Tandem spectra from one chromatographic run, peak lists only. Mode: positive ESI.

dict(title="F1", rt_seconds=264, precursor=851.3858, peak_mz=[177.0532, 265.1509, 266.1557, 291.1291, 411.1880, 412.1994, 441.2041, 442.2076, 463.1805, 464.1854], int=[5249, 10000, 2798, 1328, 8716, 2146, 7710, 1493, 8569, 1643])

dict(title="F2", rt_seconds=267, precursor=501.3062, peak_mz=[97.0622, 98.0941, 132.0782, 134.0905, 217.1687, 229.1507, 245.1629, 246.1653, 273.1601, 339.1080], int=[1731, 1547, 2815, 3420, 6211, 1300, 10000, 2009, 5991, 1970])

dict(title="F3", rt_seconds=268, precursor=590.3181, peak_mz=[277.1884, 337.1002, 343.1628, 344.1705, 442.2671, 467.2410, 468.2464, 469.2551, 470.2623, 590.3228], int=[1693, 1525, 5884, 10000, 1036, 938, 7778, 6812, 1393, 1453])

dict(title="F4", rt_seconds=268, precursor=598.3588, peak_mz=[126.0883, 166.0838, 345.1791, 346.1815, 347.1841, 470.2636, 471.2672, 472.2707, 595.3477, 596.3514], int=[494, 662, 6411, 2654, 396, 10000, 5249, 1234, 5132, 4041])

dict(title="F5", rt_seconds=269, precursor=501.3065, peak_mz=[86.0924, 98.0921, 116.0670, 132.0775, 134.0936, 217.1661, 245.1611, 246.1653, 273.1545, 274.1531], int=[849, 1077, 2937, 690, 2927, 5278, 10000, 1442, 4783, 912])

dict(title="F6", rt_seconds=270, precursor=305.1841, peak_mz=[120.0753, 121.0843, 131.0404, 162.0897, 180.0982, 180.1750, 181.1037, 225.0297, 231.0901, 245.1244], int=[1614, 1577, 321, 363, 10000, 321, 569, 315, 335, 488])

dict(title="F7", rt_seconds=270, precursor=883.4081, peak_mz=[315.1362, 323.0864, 439.1804, 440.1840, 461.1739, 494.1997, 589.2535, 617.2486, 618.2518, 883.4072], int=[875, 2339, 1472, 1373, 895, 961, 2571, 10000, 4465, 1235])

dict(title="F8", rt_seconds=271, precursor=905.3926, peak_mz=[229.1315, 338.1107, 441.2019, 519.6146, 542.0760, 612.6744, 629.2380, 796.8703, 903.3799, 905.3956], int=[453, 662, 557, 440, 505, 509, 501, 483, 880, 10000])

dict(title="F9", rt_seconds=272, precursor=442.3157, peak_mz=[117.0309, 137.0520, 145.0264, 177.0507, 178.0548, 207.1143, 225.1610, 256.0577, 353.2480, 371.2493], int=[1930, 1417, 5342, 10000, 1151, 1299, 1445, 1453, 1158, 1558])

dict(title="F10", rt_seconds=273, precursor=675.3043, peak_mz=[149.0561, 163.0720, 180.0995, 337.1010, 343.1421, 344.1483, 365.1341, 383.1225, 384.1352, 470.2628], int=[1757, 3523, 1302, 4998, 525, 525, 10000, 3147, 525, 641])

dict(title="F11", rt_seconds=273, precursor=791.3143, peak_mz=[116.0635, 177.0497, 180.1288, 374.2698, 381.2132, 435.2468, 477.1977, 478.2043, 495.1663, 576.2943], int=[1180, 840, 952, 833, 792, 792, 10000, 2493, 709, 750])

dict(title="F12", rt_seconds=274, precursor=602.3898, peak_mz=[184.0589, 199.1738, 211.1387, 227.1058, 227.1711, 228.0796, 251.1410, 263.1379, 313.1714, 341.1726], int=[2094, 2744, 1742, 1986, 7466, 1354, 1354, 9438, 10000, 1489])

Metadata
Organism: Mus musculus
MS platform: maXis
Material: feces
Strain: C57BL/6NHsd
Study: Letrozole Treated Mice Fecal Metabolome
Accession: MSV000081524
